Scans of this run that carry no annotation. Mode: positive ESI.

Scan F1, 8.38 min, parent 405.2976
228.175 2
247.197 2
267.157 3
283.260 3
324.116 2
332.337 3
363.285 3
364.094 3
403.280 6
405.296 100

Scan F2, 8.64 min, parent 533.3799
127.151 6
153.127 3
277.227 4
280.260 6
282.287 5
298.276 5
349.239 4
531.370 9
531.410 8
533.382 100

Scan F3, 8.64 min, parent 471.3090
123.080 4
224.168 4
225.183 4
251.255 4
270.246 21
433.375 3
451.442 3
469.234 4
469.383 44
471.307 100

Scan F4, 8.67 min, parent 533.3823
110.068 43
126.070 31
207.065 29
275.127 38
309.194 28
455.375 38
516.491 28
517.411 31
531.370 91
533.384 100

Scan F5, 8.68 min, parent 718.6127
117.089 21
211.093 15
334.279 23
335.275 13
384.360 13
402.344 20
470.402 13
715.476 21
716.522 20
718.615 100

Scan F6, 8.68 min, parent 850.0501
270.003 6
523.961 9
537.333 7
636.975 7
675.978 11
808.000 100
808.997 17
847.552 6
847.617 7
850.053 28

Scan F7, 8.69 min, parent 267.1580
98.916 10
155.107 9
167.107 7
169.096 4
181.083 7
249.136 5
267.159 100

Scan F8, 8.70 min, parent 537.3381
97.103 6
282.278 29
299.303 13
410.310 6
449.291 20
450.288 8
467.295 9
534.380 10
535.476 9
537.343 100

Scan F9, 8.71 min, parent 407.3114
101.059 16
101.072 18
165.054 16
167.101 17
227.186 16
235.128 23
237.222 17
405.186 17
405.336 44
407.316 100

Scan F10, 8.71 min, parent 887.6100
138.096 24
206.197 30
229.207 27
237.146 21
471.315 32
661.449 20
885.561 20
885.647 25
885.728 24
887.611 100

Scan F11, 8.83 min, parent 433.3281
95.087 18
98.983 31
174.139 23
213.004 18
215.988 21
217.145 17
228.997 17
385.354 18
431.244 12
433.326 100

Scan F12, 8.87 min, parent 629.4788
273.186 100
274.197 12
301.220 33
339.287 33
340.306 11
347.222 13
611.466 60
612.472 26
613.489 18
629.484 29

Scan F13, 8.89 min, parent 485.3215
110.104 9
111.087 9
171.144 8
184.176 9
187.127 9
261.233 9
261.251 9
264.272 8
270.270 8
485.328 100

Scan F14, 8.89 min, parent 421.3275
95.082 27
138.100 27
149.022 100
150.028 19
151.025 19
162.137 22
164.026 20
219.105 25
308.123 18
419.344 20

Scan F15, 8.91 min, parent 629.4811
109.102 12
273.224 18
301.219 100
302.222 22
311.257 34
375.260 20
611.465 39
612.474 22
627.474 14
629.480 13

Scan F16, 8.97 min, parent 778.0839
176.154 10
227.199 25
243.126 8
255.227 11
298.919 13
467.966 9
541.968 9
693.996 100
775.537 10
778.086 43

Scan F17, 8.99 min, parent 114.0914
113.100 4
114.052 11
114.093 100
114.127 15

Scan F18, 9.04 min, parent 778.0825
124.087 11
227.199 23
253.215 18
255.231 14
265.229 11
429.949 12
693.996 100
694.989 20
736.031 20
778.089 28

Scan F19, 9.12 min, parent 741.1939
225.041 25
239.095 37
299.060 100
301.057 21
344.981 20
355.070 18
359.025 21
429.094 37
503.107 38
504.103 19

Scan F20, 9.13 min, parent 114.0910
113.072 15
113.095 13
114.091 100

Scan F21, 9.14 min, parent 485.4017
121.103 14
145.054 6
173.097 6
189.165 33
207.171 11
271.172 100
272.164 9
272.188 12
273.173 8
485.404 62

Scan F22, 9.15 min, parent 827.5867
126.101 5
164.075 4
175.131 6
199.168 6
227.200 5
228.221 4
242.219 4
255.231 5
824.625 4
827.583 100

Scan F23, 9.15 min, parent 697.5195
117.091 6
118.091 4
157.124 8
173.111 3
211.170 3
282.277 4
331.253 3
338.221 3
471.322 4
697.522 100

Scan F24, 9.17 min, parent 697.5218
101.069 5
157.120 5
174.138 7
193.126 6
219.156 5
238.156 5
241.221 5
379.240 6
472.335 6
697.524 100

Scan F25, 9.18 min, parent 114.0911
113.058 15
114.055 14
114.093 100
114.149 7

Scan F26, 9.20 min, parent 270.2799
97.065 17
123.120 13
125.097 15
175.114 13
179.167 15
182.096 17
205.120 14
224.127 13
246.035 15
270.281 100

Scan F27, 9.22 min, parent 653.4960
115.072 5
161.095 3
169.124 3
175.135 7
233.175 3
253.211 4
262.258 4
456.294 3
633.461 3
653.497 100

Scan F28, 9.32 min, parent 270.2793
113.092 100
123.120 83
153.070 68
175.151 58
183.067 93
195.130 63
209.161 66
210.191 58
228.240 58
237.216 46

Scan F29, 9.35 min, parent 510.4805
142.940 13
163.146 10
191.181 9
209.204 12
236.218 9
264.270 100
265.272 28
489.423 9
492.478 36
493.481 11

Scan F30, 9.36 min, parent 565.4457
111.084 7
127.038 7
135.115 7
253.217 7
254.217 7
282.283 8
309.336 8
310.311 16
378.367 7
565.439 100

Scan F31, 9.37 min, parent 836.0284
87.043 53
175.133 27
203.176 24
227.198 48
281.248 68
287.997 29
291.211 24
515.321 33
808.009 63
836.028 100

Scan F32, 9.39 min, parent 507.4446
209.181 23
237.228 23
264.268 76
280.263 51
308.297 27
489.429 29
490.434 30
492.485 100
505.420 20
507.441 29

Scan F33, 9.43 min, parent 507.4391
97.100 27
219.215 24
220.221 24
227.194 30
244.229 26
252.233 37
253.216 49
280.264 100
281.265 26
298.268 34

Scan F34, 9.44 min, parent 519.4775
95.087 84
97.065 100
111.076 88
195.102 83
197.120 72
207.110 79
268.263 89
501.474 95
502.454 76
519.479 75

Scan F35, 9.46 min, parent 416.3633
123.078 8
123.118 7
137.130 6
151.074 18
169.080 17
177.085 13
191.106 21
259.167 7
395.381 8
416.363 100

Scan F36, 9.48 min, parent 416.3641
151.074 100
177.128 22
191.105 31
207.139 20
234.152 24
341.150 19
350.353 22
370.234 22
379.330 19
416.359 94

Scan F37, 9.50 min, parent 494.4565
219.205 54
226.217 76
237.222 64
240.232 100
254.251 71
258.237 39
266.249 56
280.267 55
477.421 58
494.461 70

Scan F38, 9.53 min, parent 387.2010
97.062 14
121.105 26
207.036 15
227.088 17
327.091 18
339.174 17
369.226 13
385.182 14
385.260 30
387.196 100

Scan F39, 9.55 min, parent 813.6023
241.223 22
285.007 37
299.062 25
355.076 71
418.995 21
729.944 21
810.693 21
811.583 100
811.657 27
813.609 99

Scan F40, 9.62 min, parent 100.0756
100.058 14
100.075 100

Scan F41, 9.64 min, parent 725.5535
115.074 2
117.088 2
173.151 2
281.248 3
282.246 2
471.340 2
663.470 3
664.470 2
723.613 2
725.556 100

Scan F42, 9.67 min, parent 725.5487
133.086 6
159.116 6
241.219 12
281.245 10
324.336 6
704.686 5
708.669 7
723.547 11
723.611 6
725.556 100

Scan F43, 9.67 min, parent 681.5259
117.089 5
250.250 7
264.270 5
281.238 5
328.327 4
593.380 3
662.658 4
679.506 3
679.582 4
681.523 100

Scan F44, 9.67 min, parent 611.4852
137.133 4
218.146 4
255.233 5
295.143 4
300.280 5
337.238 6
338.132 4
608.517 4
609.381 8
611.485 100

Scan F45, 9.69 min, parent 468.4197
109.101 32
124.086 24
213.191 12
217.112 14
217.138 15
237.224 11
241.048 11
466.349 11
466.493 18
468.418 100

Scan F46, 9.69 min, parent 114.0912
97.067 9
114.090 100

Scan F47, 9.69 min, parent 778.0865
173.164 12
175.135 13
227.199 12
253.209 21
317.938 16
429.955 12
561.982 17
693.991 100
736.028 24
778.088 29

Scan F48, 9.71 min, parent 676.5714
121.109 12
189.129 13
253.212 27
267.229 14
281.249 99
282.250 39
283.254 17
422.435 12
674.492 12
676.573 100

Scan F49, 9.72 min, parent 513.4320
158.086 20
253.217 30
271.170 100
272.182 23
273.191 25
283.281 18
287.244 69
299.206 51
510.512 20
513.436 77

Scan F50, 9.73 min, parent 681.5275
123.045 6
157.122 5
179.128 5
205.090 5
241.218 6
264.272 10
268.270 4
401.130 5
679.543 6
681.526 100

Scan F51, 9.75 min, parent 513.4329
172.143 12
227.199 13
259.207 15
270.280 13
271.169 95
277.218 15
287.243 14
305.247 28
510.499 23
513.432 100

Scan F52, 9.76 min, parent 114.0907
96.081 13
114.089 100

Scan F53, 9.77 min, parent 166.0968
124.089 31
125.082 32
166.099 100

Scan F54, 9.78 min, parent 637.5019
236.234 3
250.254 11
264.273 5
281.246 2
282.248 4
616.617 3
618.610 5
620.652 4
621.651 3
637.497 100

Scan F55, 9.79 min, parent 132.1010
86.099 48
87.100 30
100.016 25
132.104 100

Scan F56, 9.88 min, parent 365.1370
92.979 3
173.124 4
243.105 4
249.074 4
305.205 3
320.023 3
345.184 4
363.169 5
363.251 4
365.135 100

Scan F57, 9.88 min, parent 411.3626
232.212 11
255.121 14
289.178 26
351.191 11
391.193 12
393.347 10
394.402 27
395.277 11
409.210 21
411.368 100

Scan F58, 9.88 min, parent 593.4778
225.076 3
254.242 4
282.251 3
284.250 3
308.135 4
309.325 4
310.305 8
591.485 4
591.519 5
593.474 100

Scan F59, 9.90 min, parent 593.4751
241.213 2
269.172 2
310.311 4
311.311 3
314.297 2
323.160 2
339.281 4
339.341 2
591.480 6
593.475 100

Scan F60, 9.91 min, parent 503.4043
181.086 13
196.069 10
218.131 14
255.127 13
275.164 15
459.979 10
468.410 13
501.246 14
501.462 21
503.408 100

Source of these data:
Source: Homo sapiens
Mass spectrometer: maXis
Preparation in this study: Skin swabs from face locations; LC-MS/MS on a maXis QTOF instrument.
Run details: material: facial skin swab; time: day 1, 8 hours after first use; treatment: Colgate facial cleanser
Dataset: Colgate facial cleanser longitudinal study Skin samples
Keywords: Facial cleanser, skin, temporal
